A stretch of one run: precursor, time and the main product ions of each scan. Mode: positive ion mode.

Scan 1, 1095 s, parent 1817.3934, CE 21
strong (>30%): 152.171 174.528 194.422 206.570 493.202 563.692 681.199 731.165 1061.282

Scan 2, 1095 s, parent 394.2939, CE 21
strong (>30%): 59.936 119.081 150.027 187.042 196.774 209.117 332.341 394.296

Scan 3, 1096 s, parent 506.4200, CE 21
strong (>30%): 59.905 102.128 116.107 221.786 335.814

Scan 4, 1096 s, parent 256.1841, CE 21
strong (>30%): 256.184
weak (<5%): 125.107 194.009

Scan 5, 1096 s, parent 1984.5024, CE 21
strong (>30%): 217.946 261.248 351.872 552.621 627.690 892.769 1501.992 1606.240 1667.771 1911.160

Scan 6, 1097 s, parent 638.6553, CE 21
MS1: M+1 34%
strong (>30%): 102.128
medium (5-30%): 167.189 191.782 241.046 244.069 303.189 398.665 559.834 566.567

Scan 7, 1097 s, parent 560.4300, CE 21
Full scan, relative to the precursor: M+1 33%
strong (>30%): 158.913 170.154 202.067 214.947 373.004 388.477 398.907 421.792

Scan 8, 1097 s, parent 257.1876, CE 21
strong (>30%): 257.188
weak (<5%): 50.925 61.051 195.012 196.004

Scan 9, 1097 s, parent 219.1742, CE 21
strong (>30%): 219.174
weak (<5%): 59.970 96.887 177.822

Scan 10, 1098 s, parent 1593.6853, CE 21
strong (>30%): 266.429 360.346 382.361 453.883 729.442 1059.488

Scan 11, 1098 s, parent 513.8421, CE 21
strong (>30%): 59.388 64.081 84.528 88.589 98.158 100.187 255.369

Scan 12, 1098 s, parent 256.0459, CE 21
strong (>30%): 194.009 256.046
medium (5-30%): 125.107

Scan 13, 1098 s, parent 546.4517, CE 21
strong (>30%): 63.034 134.084 156.139 211.773 224.019 423.323 462.249

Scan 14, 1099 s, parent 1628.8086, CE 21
strong (>30%): 161.178 189.751 198.557 238.531 343.139 510.735 571.244 796.315 1200.629 1326.550

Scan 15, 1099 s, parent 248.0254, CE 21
strong (>30%): 248.025
medium (5-30%): 174.973
weak (<5%): 88.947 137.971

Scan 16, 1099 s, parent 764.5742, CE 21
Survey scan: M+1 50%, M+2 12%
strong (>30%): 102.128 764.574

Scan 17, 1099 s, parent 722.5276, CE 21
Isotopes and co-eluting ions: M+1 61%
strong (>30%): 607.390 663.453 722.527
medium (5-30%): 495.264 551.328
weak (<5%): 179.103 345.913 396.675 442.761 704.735

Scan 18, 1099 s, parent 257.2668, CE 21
strong (>30%): 257.267
weak (<5%): 108.865 117.994 143.033 184.851 195.013 196.005

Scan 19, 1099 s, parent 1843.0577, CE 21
strong (>30%): 171.384 188.048 215.778 237.041 453.402 809.998 1428.293

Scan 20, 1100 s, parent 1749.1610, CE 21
strong (>30%): 159.189 279.437 607.823 679.546 894.288 1093.020

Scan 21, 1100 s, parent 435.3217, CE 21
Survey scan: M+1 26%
strong (>30%): 130.031 230.268 233.910 272.129 307.001 333.985 435.327
medium (5-30%): 302.069

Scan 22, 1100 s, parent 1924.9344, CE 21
strong (>30%): 223.718 374.687 410.522 452.102 624.963 679.026 700.306

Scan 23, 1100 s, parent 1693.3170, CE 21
strong (>30%): 167.182 261.138 320.489 434.087 762.797 974.701 1004.677 1165.721 1447.945 1490.936

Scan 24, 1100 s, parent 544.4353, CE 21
strong (>30%): 74.425 91.521 106.425 140.314 180.398 188.066 409.462

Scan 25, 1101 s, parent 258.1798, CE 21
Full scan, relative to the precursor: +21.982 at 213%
strong (>30%): 258.179
medium (5-30%): 196.005
weak (<5%): 60.935 127.879 132.957 154.977 158.136 172.921 190.971

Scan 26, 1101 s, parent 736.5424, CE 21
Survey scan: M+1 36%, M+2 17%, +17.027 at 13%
strong (>30%): 736.542
medium (5-30%): 551.328 607.392 663.452
weak (<5%): 116.157 121.044 333.160 484.711 495.265 514.377

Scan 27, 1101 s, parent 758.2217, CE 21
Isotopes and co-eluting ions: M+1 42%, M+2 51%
strong (>30%): 758.221
medium (5-30%): 221.085 281.051 299.062 341.018 355.071 359.029 415.036 429.088 503.106

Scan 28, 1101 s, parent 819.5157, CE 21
strong (>30%): 118.949 134.996 156.175 181.146 183.122 283.697 424.728

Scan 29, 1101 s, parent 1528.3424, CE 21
strong (>30%): 203.085
medium (5-30%): 246.279 246.569 414.876 416.128 447.441 460.884 557.536 764.000 1012.238

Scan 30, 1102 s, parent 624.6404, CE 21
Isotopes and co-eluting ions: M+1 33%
strong (>30%): 88.112
medium (5-30%): 67.016 72.067 84.939 211.794 239.169 311.847 481.233 566.573 569.316

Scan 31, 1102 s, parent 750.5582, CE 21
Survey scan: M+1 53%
strong (>30%): 88.112 750.558

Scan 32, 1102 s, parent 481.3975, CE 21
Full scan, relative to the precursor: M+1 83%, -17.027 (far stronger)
strong (>30%): 88.112 363.789 381.800 422.840
medium (5-30%): 122.840 158.964 253.726 318.792 363.815 383.254

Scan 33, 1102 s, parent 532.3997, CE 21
strong (>30%): 142.123
medium (5-30%): 153.862 203.807 328.910 385.160 409.943

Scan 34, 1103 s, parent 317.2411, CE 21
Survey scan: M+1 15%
strong (>30%): 102.128
medium (5-30%): 82.022 84.934

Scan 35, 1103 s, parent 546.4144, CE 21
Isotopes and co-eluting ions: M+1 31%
strong (>30%): 104.900 151.883 156.138 397.312 529.058
medium (5-30%): 104.025

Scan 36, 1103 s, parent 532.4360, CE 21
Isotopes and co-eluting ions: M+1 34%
strong (>30%): 142.123
medium (5-30%): 61.022 63.588 63.758 121.448 132.654 145.741 181.924

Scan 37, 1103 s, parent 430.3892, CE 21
strong (>30%): 158.964
medium (5-30%): 59.068 60.081 64.978 98.984 373.104 430.392

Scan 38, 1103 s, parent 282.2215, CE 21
strong (>30%): 282.222
weak (<5%): 50.398 65.368 95.157 102.809 103.744 170.258 177.920 237.628

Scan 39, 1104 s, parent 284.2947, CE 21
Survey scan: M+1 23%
strong (>30%): 284.295
weak (<5%): 201.060

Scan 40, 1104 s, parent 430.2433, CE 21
strong (>30%): 158.964 430.242
medium (5-30%): 60.081 63.913 64.977 72.902 176.805 205.002 369.136 378.847

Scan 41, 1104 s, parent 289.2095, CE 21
strong (>30%): 88.112
medium (5-30%): 52.808 53.406 73.783 124.659 137.707 150.546 205.183

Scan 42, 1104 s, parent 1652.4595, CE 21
strong (>30%): 203.086
medium (5-30%): 160.864 206.026 699.475

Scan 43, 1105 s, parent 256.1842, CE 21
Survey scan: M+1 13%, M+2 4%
strong (>30%): 256.184
weak (<5%): 125.107 157.079 194.009

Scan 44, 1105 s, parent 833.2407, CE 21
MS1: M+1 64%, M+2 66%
strong (>30%): 172.170 299.062 355.070 356.072
medium (5-30%): 108.131 317.310 357.068 370.714

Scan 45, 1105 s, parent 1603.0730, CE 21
strong (>30%): 254.340 369.419 597.569 1439.788

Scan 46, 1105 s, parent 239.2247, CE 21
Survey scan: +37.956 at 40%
strong (>30%): 102.128
medium (5-30%): 55.078 89.060 179.913

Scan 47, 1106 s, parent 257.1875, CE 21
strong (>30%): 257.188
weak (<5%): 130.981 195.012 196.006

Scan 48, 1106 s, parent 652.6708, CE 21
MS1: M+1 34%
strong (>30%): 88.112 652.674
medium (5-30%): 122.068 183.809 299.307 593.600

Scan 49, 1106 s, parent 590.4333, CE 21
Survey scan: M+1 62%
strong (>30%): 102.128 590.436
medium (5-30%): 83.919 99.003 191.807 292.230 455.497 539.409

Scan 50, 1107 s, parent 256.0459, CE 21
strong (>30%): 194.009 256.046
medium (5-30%): 125.107

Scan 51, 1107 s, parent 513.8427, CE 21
strong (>30%): 133.041 157.855 408.790 415.325 471.795 485.095

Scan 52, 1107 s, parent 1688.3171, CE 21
strong (>30%): 166.705 168.260 381.274 668.914 1168.676 1234.933

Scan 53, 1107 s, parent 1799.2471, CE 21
strong (>30%): 183.397 202.755 299.060 507.691 657.329 710.466 818.602 821.218 834.484 1380.986

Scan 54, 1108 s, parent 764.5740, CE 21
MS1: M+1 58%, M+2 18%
strong (>30%): 102.128 764.574

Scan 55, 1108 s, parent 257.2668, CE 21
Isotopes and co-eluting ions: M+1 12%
strong (>30%): 257.267
weak (<5%): 103.117 141.855 192.956 195.013 196.005 241.796

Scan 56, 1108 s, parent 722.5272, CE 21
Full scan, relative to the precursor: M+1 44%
strong (>30%): 607.390 722.526
medium (5-30%): 495.266 551.329 663.454
weak (<5%): 126.041 143.047 214.188 421.953 619.059

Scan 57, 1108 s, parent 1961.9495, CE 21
strong (>30%): 221.460 240.094 275.812 306.359 369.956 660.851 1050.292 1113.838 1676.922 1715.887

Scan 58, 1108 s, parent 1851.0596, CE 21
strong (>30%): 183.218 184.688 196.007 200.351 424.823 440.065 1394.088 1467.518 1632.410 1731.063

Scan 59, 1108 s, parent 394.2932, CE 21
strong (>30%): 71.085 74.073 79.024 150.027 151.028 209.116

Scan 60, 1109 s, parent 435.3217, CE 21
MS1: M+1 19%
strong (>30%): 435.324
medium (5-30%): 62.039 79.065 132.139 192.804

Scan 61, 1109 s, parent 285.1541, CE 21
strong (>30%): 116.966 159.013 201.060 243.107 285.153
medium (5-30%): 108.056 122.960 201.050 240.862

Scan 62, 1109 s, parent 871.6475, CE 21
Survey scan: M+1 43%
strong (>30%): 209.201
medium (5-30%): 251.085 337.881 423.742 426.108 472.215 542.849

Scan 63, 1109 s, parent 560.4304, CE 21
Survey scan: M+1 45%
strong (>30%): 86.038 127.133 158.964 170.154 183.927 198.800 236.113 342.754 387.129

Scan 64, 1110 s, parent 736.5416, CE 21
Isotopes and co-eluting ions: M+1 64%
strong (>30%): 736.542
medium (5-30%): 495.265 551.327 607.389 663.456
weak (<5%): 120.983 228.248 434.689 444.951 556.945

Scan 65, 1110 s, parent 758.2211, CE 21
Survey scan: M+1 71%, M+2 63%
strong (>30%): 281.052 299.062 300.062 359.027 416.037 504.106
medium (5-30%): 102.128 149.045 221.084 360.032

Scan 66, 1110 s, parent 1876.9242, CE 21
strong (>30%): 170.654 175.532 212.584 306.106 310.597 446.056 935.596 1038.110 1145.478 1437.965

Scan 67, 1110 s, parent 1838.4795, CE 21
strong (>30%): 247.835 288.302 289.016 296.217 392.378 760.060 936.695

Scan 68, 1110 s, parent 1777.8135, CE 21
strong (>30%): 157.243 172.586 198.357 203.737 211.797 298.297

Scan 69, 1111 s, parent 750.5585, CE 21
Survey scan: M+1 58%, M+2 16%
strong (>30%): 88.112 750.558

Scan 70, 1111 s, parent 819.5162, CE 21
strong (>30%): 100.984 130.830 156.175 183.067 218.796 407.757 470.944 478.493

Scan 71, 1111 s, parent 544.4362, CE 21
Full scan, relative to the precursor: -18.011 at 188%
strong (>30%): 78.971 114.122 158.964 282.999 526.320

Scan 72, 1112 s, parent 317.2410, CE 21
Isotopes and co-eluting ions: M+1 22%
strong (>30%): 102.128
medium (5-30%): 55.977 80.899 120.018 293.784

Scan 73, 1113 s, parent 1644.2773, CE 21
strong (>30%): 202.090 462.121 808.155 1347.938

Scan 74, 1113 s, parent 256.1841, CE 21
strong (>30%): 256.184
weak (<5%): 125.107 157.079 194.009

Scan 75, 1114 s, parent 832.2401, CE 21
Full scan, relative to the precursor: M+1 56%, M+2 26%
strong (>30%): 355.070 832.239
medium (5-30%): 167.055 221.085 239.095 281.052 299.062 359.029 415.036 429.089

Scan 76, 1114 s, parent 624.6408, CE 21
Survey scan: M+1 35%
strong (>30%): 88.112 513.255
medium (5-30%): 149.125 185.878 381.988 457.193 566.570 569.318 608.209

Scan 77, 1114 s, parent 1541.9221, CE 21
strong (>30%): 153.952 178.159 191.802 228.576 278.414 336.754 371.070 699.380 762.850 937.421

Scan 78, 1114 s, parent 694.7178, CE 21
strong (>30%): 102.128
medium (5-30%): 88.113 110.849 143.167 386.049 443.763 474.131 476.562 480.807 512.478

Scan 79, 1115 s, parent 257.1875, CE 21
strong (>30%): 257.188
weak (<5%): 82.872 89.052 92.039 109.975 195.013 196.006 251.266

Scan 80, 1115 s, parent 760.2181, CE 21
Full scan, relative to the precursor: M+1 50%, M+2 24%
strong (>30%): 760.220
medium (5-30%): 184.073 281.052 299.062 301.060 355.070 357.066 429.089 431.084 505.106

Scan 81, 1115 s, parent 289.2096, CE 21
strong (>30%): 88.112
medium (5-30%): 122.142 199.013 243.922

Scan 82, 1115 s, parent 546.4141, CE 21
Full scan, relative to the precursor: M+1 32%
strong (>30%): 82.003 83.062 156.138 183.125 195.161 235.978
medium (5-30%): 100.129

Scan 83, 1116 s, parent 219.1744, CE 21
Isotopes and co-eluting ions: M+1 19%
strong (>30%): 219.174
weak (<5%): 162.212

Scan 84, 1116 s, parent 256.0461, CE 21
strong (>30%): 194.009 256.046
medium (5-30%): 125.107

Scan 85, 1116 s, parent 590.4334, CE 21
strong (>30%): 102.128
medium (5-30%): 95.074 149.034 217.915 259.013 274.318 350.289 356.967 457.953 590.433

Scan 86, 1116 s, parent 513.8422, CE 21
strong (>30%): 153.086 325.656 345.800 408.788 443.467 499.094

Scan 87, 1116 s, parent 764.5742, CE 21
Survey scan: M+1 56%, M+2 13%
strong (>30%): 102.128 764.574

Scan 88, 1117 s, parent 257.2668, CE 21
strong (>30%): 257.267
weak (<5%): 84.922 126.137 195.012 196.005

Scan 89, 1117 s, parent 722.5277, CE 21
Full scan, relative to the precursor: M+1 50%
strong (>30%): 663.454 722.526
medium (5-30%): 495.264 551.328 607.391

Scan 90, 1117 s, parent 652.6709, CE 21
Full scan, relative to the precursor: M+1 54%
strong (>30%): 88.112
medium (5-30%): 89.116 122.840 324.906 524.885

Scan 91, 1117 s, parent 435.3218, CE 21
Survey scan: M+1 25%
strong (>30%): 435.325
medium (5-30%): 55.899 149.129 208.063

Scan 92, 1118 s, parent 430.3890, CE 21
strong (>30%): 158.964
medium (5-30%): 60.081 64.978 98.984 219.041

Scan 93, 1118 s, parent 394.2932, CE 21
strong (>30%): 59.921 69.921 71.086 100.997 150.027 151.029 209.117

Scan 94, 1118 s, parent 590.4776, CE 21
strong (>30%): 102.128
medium (5-30%): 148.043 545.349

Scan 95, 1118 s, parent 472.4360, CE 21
strong (>30%): 89.864 96.006 102.128 118.028 305.104 337.132 360.016

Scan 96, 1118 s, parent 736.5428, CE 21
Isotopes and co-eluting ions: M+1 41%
strong (>30%): 736.542
medium (5-30%): 551.327 607.390 663.454
weak (<5%): 158.023 247.728 372.223 414.837 495.263 657.771

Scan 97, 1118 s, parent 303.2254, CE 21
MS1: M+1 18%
strong (>30%): 102.128
medium (5-30%): 51.569 72.541 88.112 90.199 184.048

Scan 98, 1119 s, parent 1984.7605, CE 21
strong (>30%): 162.549 173.544 192.345 247.785 282.480 745.089 896.003 1656.014 1741.889 1888.583

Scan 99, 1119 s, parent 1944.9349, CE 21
strong (>30%): 208.219 264.493 319.779 527.146 709.676 748.373 977.400 987.536 1075.084 1246.259

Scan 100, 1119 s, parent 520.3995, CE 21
strong (>30%): 68.000 79.065 102.128 104.933 105.932 252.002 253.004 365.764 402.436 440.146

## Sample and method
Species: Homo sapiens; human cytomegalovirus
Acquired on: Thermo Orbitrap Exploris 240
Treatment: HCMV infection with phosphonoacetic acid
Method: positive mode, reversed phase C18
Material: cultured primary fibroblast cells
Time: 72 hours post infection
Dose: 100 ug/mL
Strain: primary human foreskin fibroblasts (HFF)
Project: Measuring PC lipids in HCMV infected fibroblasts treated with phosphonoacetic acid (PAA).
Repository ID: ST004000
